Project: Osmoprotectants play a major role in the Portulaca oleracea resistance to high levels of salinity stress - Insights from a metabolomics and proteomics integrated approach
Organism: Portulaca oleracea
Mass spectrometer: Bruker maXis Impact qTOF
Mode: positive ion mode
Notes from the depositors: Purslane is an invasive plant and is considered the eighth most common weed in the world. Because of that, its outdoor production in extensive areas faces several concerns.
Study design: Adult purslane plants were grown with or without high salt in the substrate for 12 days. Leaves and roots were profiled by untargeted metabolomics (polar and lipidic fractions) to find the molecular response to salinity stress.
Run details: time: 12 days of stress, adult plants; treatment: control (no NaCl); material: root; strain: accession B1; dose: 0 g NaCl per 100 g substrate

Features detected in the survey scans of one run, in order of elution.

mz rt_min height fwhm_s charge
359.3 0.07 1.9e3 3 -
344.3 0.08 2.5e3 3 -
427.4 0.08 2.5e3 3 -
404.4 0.08 2.4e3 1 -
420.3 0.08 2.4e3 3 -
531.5 0.08 2.4e3 3 -
369.3 0.08 2.4e3 3 -
570.5 0.08 2.2e3 2 -
473.4 0.08 2.1e3 3 -
501.5 0.08 2.1e3 3 -
339.3 0.08 2.1e3 4 -
627.6 0.08 2.0e3 3 -
433.3 0.08 1.8e3 2 -
1130.0 0.08 1.7e3 5 -
543.5 0.08 1.6e3 3 -
557.5 0.08 1.6e3 3 -
571.5 0.08 1.5e3 3 -
413.4 0.08 1.5e3 2 -
967.1 0.08 1.4e3 3 -
1294.0 0.08 1.4e3 3 -
352.3 0.08 1.3e3 2 -
352.2 0.08 1.3e3 3 -
948.0 0.08 1.2e3 3 -
425.3 0.08 1.2e3 2 -
291.2 0.08 1.1e3 4 -
802.6 0.08 1.1e3 3 -
455.4 0.08 1.0e3 2 -
445.4 0.08 1.0e3 3 -
417.4 0.08 9.9e2 3 -
387.3 0.08 9.4e2 3 -
502.4 0.09 2.5e3 2 -
391.4 0.09 2.4e3 2 -
586.4 0.09 2.3e3 2 -
542.4 0.09 2.3e3 2 -
1311.0 0.09 2.2e3 3 -
367.3 0.09 2.1e3 1 -
1004.8 0.09 2.1e3 2 -
498.3 0.09 2.0e3 2 -
914.7 0.09 2.0e3 2 -
397.3 0.09 1.8e3 3 -
